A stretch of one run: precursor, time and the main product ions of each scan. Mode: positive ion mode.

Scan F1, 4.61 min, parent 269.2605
• 159.068: 46
• 160.079: 4
• 168.081: 7
• 172.077: 25
• 173.085: 5
• 184.075: 100
• 185.084: 33
• 186.094: 16
• 198.093: 8

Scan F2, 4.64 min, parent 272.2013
• 130.063: 1
• 146.062: 1
• 147.069: 5
• 154.061: 1
• 159.067: 30
• 160.072: 5
• 168.072: 2
• 172.075: 19
• 173.079: 5
• 175.063: 11
• 184.075: 29
• 185.081: 16
• 186.085: 5
• 188.065: 5
• 198.092: 3
• 270.184: 41
• 272.201: 100

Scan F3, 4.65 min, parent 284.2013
• 89.959: 5
• 104.055: 5
• 132.067: 4
• 146.059: 41
• 147.064: 8
• 156.085: 5
• 158.058: 8
• 159.069: 49
• 160.072: 4
• 161.078: 4
• 162.046: 4
• 167.078: 4
• 168.085: 7
• 172.074: 19
• 173.078: 8
• 174.053: 8
• 175.062: 42
• 176.065: 5
• 183.073: 8
• 184.076: 38
• 185.081: 27
• 186.056: 50
• 187.064: 6
• 188.073: 22
• 189.072: 4
• 198.089: 22
• 199.102: 4
• 200.069: 4
• 201.081: 4
• 202.083: 8
• 209.990: 5
• 211.096: 4
• 211.897: 4
• 226.197: 4
• 249.034: 5
• 284.201: 100

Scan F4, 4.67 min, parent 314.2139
• 144.041: 3
• 146.060: 5
• 156.085: 2
• 158.060: 16
• 159.067: 60
• 160.074: 13
• 162.058: 12
• 172.076: 38
• 173.081: 5
• 174.057: 5
• 175.063: 14
• 176.070: 13
• 183.070: 6
• 184.075: 21
• 185.083: 6
• 186.089: 5
• 188.071: 7
• 196.072: 9
• 197.084: 6
• 198.089: 9
• 199.099: 3
• 200.106: 8
• 202.083: 3
• 210.092: 3
• 212.108: 6
• 216.104: 6
• 224.110: 3
• 225.112: 3
• 226.122: 3
• 230.114: 5
• 245.100: 3
• 263.117: 2
• 296.201: 10
• 298.214: 3
• 312.196: 5
• 314.211: 100

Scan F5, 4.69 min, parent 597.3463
• 158.996: 11
• 164.984: 12
• 171.123: 13
• 173.089: 10
• 185.010: 12
• 191.023: 12
• 263.120: 8
• 284.210: 5
• 286.182: 22
• 288.184: 7
• 296.196: 10
• 297.191: 9
• 298.214: 100
• 299.220: 47
• 300.031: 10
• 300.221: 9
• 305.138: 8
• 312.196: 16
• 313.124: 13
• 314.217: 10
• 330.121: 7
• 331.141: 19
• 335.128: 12
• 356.103: 11
• 371.838: 8
• 382.247: 8
• 388.830: 8
• 399.269: 8
• 437.406: 7
• 492.525: 10
• 508.869: 8
• 543.295: 9
• 544.285: 12
• 545.288: 7
• 561.291: 7
• 563.310: 8

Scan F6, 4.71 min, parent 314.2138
• 120.047: 5
• 130.063: 6
• 144.041: 4
• 146.054: 5
• 158.061: 26
• 159.069: 60
• 160.074: 17
• 162.055: 16
• 163.058: 4
• 172.075: 38
• 173.083: 8
• 174.055: 11
• 175.062: 18
• 176.070: 10
• 183.067: 8
• 184.077: 54
• 185.080: 17
• 186.090: 6
• 188.071: 9
• 196.079: 19
• 197.085: 5
• 198.090: 19
• 200.105: 8
• 202.087: 5
• 203.089: 4
• 210.089: 8
• 211.102: 4
• 212.108: 11
• 216.102: 6
• 224.105: 6
• 225.107: 4
• 238.126: 7
• 245.106: 4
• 296.199: 11
• 312.198: 12
• 314.214: 100

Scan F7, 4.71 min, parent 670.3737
• 69.035: 15
• 85.025: 15
• 87.045: 11
• 98.976: 13
• 111.028: 11
• 113.072: 12
• 129.053: 13
• 135.110: 11
• 155.124: 12
• 163.058: 12
• 164.085: 13
• 171.136: 13
• 173.013: 26
• 185.011: 21
• 205.087: 16
• 211.124: 33
• 251.011: 11
• 263.046: 19
• 269.109: 19
• 289.235: 12
• 299.901: 12
• 308.159: 12
• 315.111: 34
• 316.106: 12
• 317.130: 12
• 373.155: 25
• 378.258: 15
• 381.260: 100
• 382.255: 17
• 391.163: 15
• 396.129: 11
• 459.283: 11
• 503.275: 26
• 519.224: 13
• 527.321: 14
• 537.220: 13

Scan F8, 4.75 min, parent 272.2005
• 102.972: 2
• 115.053: 2
• 129.161: 2
• 130.065: 3
• 133.051: 2
• 145.044: 3
• 146.059: 9
• 147.067: 4
• 148.069: 2
• 155.076: 2
• 158.062: 2
• 159.067: 28
• 160.076: 5
• 168.083: 6
• 172.076: 24
• 173.081: 6
• 174.069: 3
• 175.064: 30
• 176.065: 4
• 183.065: 2
• 184.075: 32
• 185.079: 13
• 186.065: 3
• 186.940: 2
• 187.097: 3
• 188.068: 12
• 198.091: 2
• 202.086: 2
• 209.972: 2
• 212.111: 2
• 213.115: 2
• 228.938: 2
• 236.944: 2
• 249.991: 3
• 270.187: 40
• 272.200: 100

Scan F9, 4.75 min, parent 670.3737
• 83.048: 10
• 85.031: 32
• 111.048: 13
• 117.990: 11
• 153.125: 10
• 165.001: 12
• 169.045: 12
• 185.007: 12
• 191.020: 15
• 203.020: 17
• 204.996: 12
• 207.012: 11
• 211.131: 16
• 245.040: 12
• 245.103: 11
• 263.042: 12
• 287.119: 11
• 299.956: 11
• 302.013: 11
• 305.127: 20
• 315.103: 100
• 317.118: 10
• 319.233: 12
• 333.113: 15
• 337.985: 14
• 345.176: 10
• 350.162: 11
• 357.185: 16
• 379.250: 12
• 381.259: 96
• 409.176: 26
• 427.162: 14
• 433.238: 14
• 434.226: 11
• 503.241: 35
• 527.318: 20

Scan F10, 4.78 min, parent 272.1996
• 84.958: 3
• 130.065: 3
• 145.052: 4
• 146.055: 2
• 147.067: 11
• 159.068: 43
• 160.074: 12
• 162.058: 3
• 168.079: 10
• 171.057: 3
• 172.078: 16
• 173.082: 13
• 174.046: 3
• 174.854: 2
• 175.062: 24
• 176.062: 2
• 184.074: 39
• 185.085: 20
• 186.082: 15
• 187.141: 3
• 188.071: 10
• 191.050: 3
• 196.069: 3
• 198.087: 5
• 204.107: 2
• 215.120: 3
• 259.955: 2
• 270.184: 44
• 272.198: 100

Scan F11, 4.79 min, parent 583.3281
• 84.079: 8
• 98.976: 5
• 129.053: 9
• 143.009: 4
• 172.084: 7
• 182.996: 6
• 191.024: 4
• 202.013: 6
• 203.015: 4
• 221.031: 11
• 231.084: 6
• 232.005: 5
• 245.098: 4
• 259.083: 4
• 263.051: 9
• 269.214: 4
• 270.185: 9
• 272.197: 4
• 284.193: 12
• 286.190: 11
• 287.113: 5
• 288.206: 5
• 294.319: 9
• 298.219: 100
• 300.221: 10
• 312.189: 5
• 314.213: 10
• 315.208: 6
• 323.186: 5
• 339.897: 6
• 373.179: 6
• 391.096: 5
• 393.849: 8
• 409.356: 4
• 533.269: 5
• 537.236: 5

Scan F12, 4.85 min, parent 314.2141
• 116.053: 2
• 132.046: 4
• 146.054: 6
• 156.078: 3
• 158.061: 13
• 159.068: 49
• 160.077: 4
• 162.056: 9
• 170.095: 4
• 172.074: 22
• 173.078: 3
• 174.061: 7
• 175.061: 7
• 176.075: 4
• 183.072: 6
• 184.076: 27
• 185.082: 8
• 187.093: 3
• 188.073: 10
• 196.076: 4
• 198.091: 22
• 199.099: 7
• 200.103: 4
• 209.083: 2
• 210.094: 4
• 212.107: 7
• 216.101: 7
• 224.110: 3
• 226.129: 3
• 227.095: 3
• 240.139: 3
• 245.103: 3
• 263.117: 4
• 296.208: 3
• 312.234: 18
• 314.212: 100

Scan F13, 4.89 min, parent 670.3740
• 71.046: 13
• 110.974: 11
• 153.125: 10
• 159.001: 11
• 161.013: 11
• 169.048: 11
• 173.015: 12
• 177.013: 9
• 203.032: 11
• 211.126: 17
• 245.029: 41
• 245.101: 10
• 257.101: 13
• 263.042: 27
• 263.122: 12
• 275.101: 12
• 305.126: 20
• 313.127: 12
• 315.109: 72
• 317.131: 25
• 329.141: 10
• 331.135: 13
• 333.118: 13
• 373.162: 10
• 381.259: 100
• 382.269: 10
• 391.156: 22
• 409.171: 27
• 410.186: 11
• 503.242: 39
• 504.237: 10
• 519.220: 14
• 527.324: 19
• 537.220: 21
• 538.217: 14
• 561.291: 17

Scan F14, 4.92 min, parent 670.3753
• 71.051: 8
• 85.027: 7
• 147.065: 8
• 153.131: 12
• 169.048: 8
• 171.132: 11
• 182.998: 9
• 185.011: 28
• 187.062: 11
• 203.018: 17
• 211.129: 12
• 221.028: 13
• 245.029: 19
• 263.042: 14
• 263.118: 15
• 288.194: 8
• 289.127: 9
• 305.123: 13
• 315.105: 67
• 317.124: 14
• 319.144: 10
• 323.131: 19
• 331.139: 19
• 333.121: 9
• 373.146: 12
• 381.259: 100
• 382.267: 7
• 391.165: 17
• 409.168: 24
• 410.176: 11
• 503.245: 29
• 519.201: 19
• 527.324: 34
• 537.216: 24
• 538.224: 9
• 561.285: 18

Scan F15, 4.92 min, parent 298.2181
• 95.096: 1
• 146.061: 3
• 152.043: 1
• 158.057: 5
• 159.068: 38
• 160.070: 3
• 168.084: 4
• 169.087: 1
• 172.075: 33
• 173.083: 7
• 183.063: 1
• 184.077: 32
• 185.084: 21
• 186.087: 5
• 187.092: 1
• 188.066: 2
• 197.079: 1
• 198.087: 6
• 199.097: 2
• 210.091: 2
• 212.110: 1
• 214.120: 2
• 268.166: 1
• 296.195: 5
• 298.217: 100

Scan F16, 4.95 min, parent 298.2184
• 145.059: 2
• 158.061: 3
• 159.069: 41
• 160.073: 3
• 168.081: 5
• 172.075: 28
• 173.081: 5
• 183.071: 2
• 184.075: 36
• 185.082: 17
• 186.089: 9
• 198.089: 5
• 199.094: 1
• 210.092: 6
• 211.096: 3
• 212.111: 2
• 226.120: 1
• 296.199: 8
• 298.216: 100

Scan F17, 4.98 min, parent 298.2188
• 146.060: 1
• 159.069: 38
• 160.070: 5
• 168.082: 4
• 172.076: 26
• 173.083: 5
• 184.076: 43
• 185.083: 19
• 186.089: 11
• 198.092: 7
• 200.104: 2
• 210.093: 3
• 212.108: 1
• 296.203: 4
• 298.218: 100

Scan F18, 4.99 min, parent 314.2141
• 146.060: 7
• 147.064: 3
• 158.062: 5
• 159.068: 42
• 160.071: 6
• 161.083: 3
• 162.054: 10
• 172.077: 26
• 173.081: 7
• 174.057: 5
• 175.064: 24
• 176.066: 4
• 184.077: 19
• 185.083: 5
• 186.084: 7
• 188.071: 10
• 196.076: 4
• 198.094: 16
• 199.099: 4
• 200.097: 3
• 203.092: 7
• 207.053: 5
• 209.089: 3
• 212.109: 4
• 216.106: 3
• 226.119: 2
• 227.098: 7
• 228.132: 2
• 240.137: 3
• 245.105: 13
• 254.156: 3
• 268.173: 2
• 296.199: 4
• 298.216: 5
• 312.233: 24
• 314.212: 100

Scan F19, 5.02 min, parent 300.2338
• 159.069: 30
• 160.073: 4
• 168.082: 4
• 172.076: 18
• 173.081: 3
• 184.077: 25
• 185.083: 10
• 186.092: 5
• 198.088: 3
• 298.218: 70
• 300.235: 100

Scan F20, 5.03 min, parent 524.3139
• 85.029: 30
• 111.041: 10
• 136.127: 16
• 149.009: 9
• 177.008: 10
• 178.038: 10
• 183.100: 21
• 185.014: 11
• 185.080: 9
• 201.012: 10
• 203.023: 20
• 207.026: 9
• 211.129: 100
• 221.028: 8
• 247.108: 9
• 253.120: 10
• 263.053: 23
• 268.169: 8
• 269.109: 15
• 270.114: 8
• 271.110: 10
• 287.114: 20
• 291.113: 9
• 301.216: 10
• 305.121: 13
• 313.142: 9
• 317.124: 9
• 329.141: 12
• 357.188: 36
• 366.743: 10
• 373.167: 10
• 381.264: 58
• 382.274: 10
• 415.243: 14
• 462.732: 10
• 471.826: 9

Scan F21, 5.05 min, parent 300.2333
• 159.068: 19
• 160.073: 4
• 168.081: 3
• 172.076: 16
• 173.081: 3
• 184.076: 22
• 185.081: 12
• 186.089: 4
• 298.216: 62
• 300.232: 100

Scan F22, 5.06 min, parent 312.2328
• 112.996: 3
• 146.057: 7
• 147.064: 3
• 159.068: 56
• 160.077: 9
• 161.011: 3
• 162.057: 5
• 167.032: 4
• 172.076: 39
• 173.081: 6
• 174.080: 5
• 175.063: 22
• 176.073: 3
• 183.069: 4
• 184.072: 17
• 185.077: 8
• 186.080: 6
• 188.073: 14
• 189.077: 3
• 198.094: 12
• 199.100: 5
• 203.091: 16
• 207.064: 4
• 209.083: 17
• 214.119: 6
• 221.102: 10
• 227.095: 10
• 230.118: 4
• 245.106: 36
• 246.126: 3
• 249.096: 4
• 263.118: 18
• 264.113: 4
• 305.122: 3
• 310.212: 10
• 312.234: 100

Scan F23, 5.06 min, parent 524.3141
• 85.030: 31
• 98.976: 16
• 149.009: 13
• 169.045: 20
• 173.006: 30
• 185.012: 23
• 203.022: 26
• 203.092: 13
• 209.089: 17
• 211.133: 88
• 219.017: 19
• 221.031: 20
• 221.101: 17
• 227.095: 44
• 245.037: 23
• 245.109: 56
• 246.116: 17
• 263.044: 28
• 263.117: 56
• 269.108: 26
• 281.135: 25
• 287.119: 21
• 305.129: 52
• 313.110: 16
• 316.233: 13
• 317.124: 26
• 323.135: 17
• 329.127: 25
• 349.152: 15
• 357.186: 100
• 375.234: 15
• 381.265: 97
• 382.272: 16
• 409.176: 27
• 415.232: 30
• 417.442: 13

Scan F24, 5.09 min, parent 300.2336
• 159.068: 20
• 160.071: 2
• 172.076: 17
• 173.079: 2
• 184.076: 27
• 185.083: 13
• 186.088: 5
• 198.090: 3
• 298.217: 65
• 300.233: 100

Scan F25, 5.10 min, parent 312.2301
• 85.033: 8
• 110.973: 10
• 120.034: 10
• 134.060: 11
• 146.058: 52
• 156.080: 9
• 159.068: 21
• 162.049: 42
• 167.068: 17
• 169.082: 9
• 170.066: 9
• 172.077: 24
• 174.054: 28
• 175.062: 59
• 176.071: 15
• 184.074: 40
• 185.075: 18
• 186.060: 25
• 188.075: 44
• 189.042: 17
• 193.037: 9
• 197.087: 11
• 198.087: 13
• 200.101: 9
• 203.096: 30
• 209.083: 28
• 221.046: 9
• 227.094: 35
• 228.147: 9
• 231.087: 15
• 245.104: 100
• 246.110: 9
• 258.210: 9
• 263.115: 70
• 310.219: 31
• 312.226: 36

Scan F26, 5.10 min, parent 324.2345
• 92.056: 6
• 104.055: 4
• 113.961: 5
• 132.992: 6
• 145.055: 4
• 159.074: 13
• 160.068: 20
• 162.058: 4
• 172.074: 68
• 173.094: 5
• 178.032: 5
• 182.091: 4
• 184.074: 39
• 185.085: 11
• 185.158: 5
• 186.091: 14
• 197.076: 4
• 198.089: 40
• 199.098: 14
• 203.064: 5
• 207.883: 4
• 213.105: 5
• 214.139: 8
• 225.115: 6
• 226.121: 4
• 227.099: 5
• 230.018: 5
• 238.117: 6
• 240.133: 4
• 245.097: 4
• 254.170: 5
• 259.256: 4
• 262.128: 4
• 264.133: 5
• 282.199: 4
• 324.233: 100

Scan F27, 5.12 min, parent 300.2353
• 159.069: 26
• 160.072: 3
• 168.081: 3
• 172.076: 19
• 173.081: 4
• 184.077: 27
• 185.083: 13
• 186.090: 5
• 198.092: 2
• 298.219: 58
• 300.235: 100

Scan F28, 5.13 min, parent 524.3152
• 71.051: 13
• 85.029: 7
• 153.127: 12
• 158.992: 11
• 161.013: 7
• 169.048: 10
• 171.137: 7
• 185.014: 11
• 187.060: 12
• 195.017: 7
• 203.025: 17
• 203.097: 15
• 209.078: 7
• 211.131: 63
• 221.033: 12
• 227.098: 26
• 245.036: 9
• 245.106: 18
• 246.104: 11
• 263.043: 12
• 263.114: 18
• 264.051: 9
• 281.054: 9
• 289.136: 8
• 298.214: 9
• 305.129: 11
• 317.129: 10
• 329.133: 8
• 331.145: 13
• 347.141: 9
• 349.150: 9
• 357.188: 100
• 381.264: 59
• 409.176: 18
• 415.239: 18
• 433.250: 14

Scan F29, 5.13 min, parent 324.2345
• 121.056: 3
• 128.987: 4
• 130.068: 3
• 145.036: 4
• 155.076: 3
• 158.061: 5
• 159.070: 25
• 160.080: 11
• 168.083: 5
• 170.083: 4
• 172.076: 89
• 173.083: 18
• 178.037: 7
• 180.992: 3
• 182.097: 5
• 183.067: 9
• 184.077: 31
• 185.080: 14
• 186.095: 17
• 187.097: 5
• 198.093: 55
• 199.096: 23
• 200.108: 6
• 210.092: 7
• 212.110: 16
• 214.125: 4
• 220.188: 3
• 225.115: 4
• 242.142: 3
• 245.117: 9
• 255.147: 3
• 270.921: 6
• 271.026: 3
• 284.248: 4
• 296.203: 3
• 324.232: 100

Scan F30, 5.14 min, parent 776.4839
• 71.051: 11
• 86.031: 10
• 111.047: 10
• 129.052: 10
• 140.989: 8
• 147.070: 8
• 183.013: 16
• 183.997: 9
• 191.014: 18
• 203.029: 10
• 205.096: 8
• 221.031: 8
• 227.089: 10
• 245.104: 14
• 273.192: 9
• 287.123: 10
• 288.111: 10
• 290.178: 13
• 302.688: 13
• 305.122: 11
• 306.125: 21
• 318.137: 12
• 331.146: 22
• 339.110: 12
• 349.149: 8
• 355.105: 10
• 378.257: 9
• 397.211: 13
• 409.176: 9
• 433.252: 18
• 451.829: 11
• 453.264: 9
• 543.272: 26
• 544.290: 9
• 561.295: 100
• 562.300: 14

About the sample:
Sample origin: Pseudomonas aeruginosa
Mass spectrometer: microTOF LC
Preparation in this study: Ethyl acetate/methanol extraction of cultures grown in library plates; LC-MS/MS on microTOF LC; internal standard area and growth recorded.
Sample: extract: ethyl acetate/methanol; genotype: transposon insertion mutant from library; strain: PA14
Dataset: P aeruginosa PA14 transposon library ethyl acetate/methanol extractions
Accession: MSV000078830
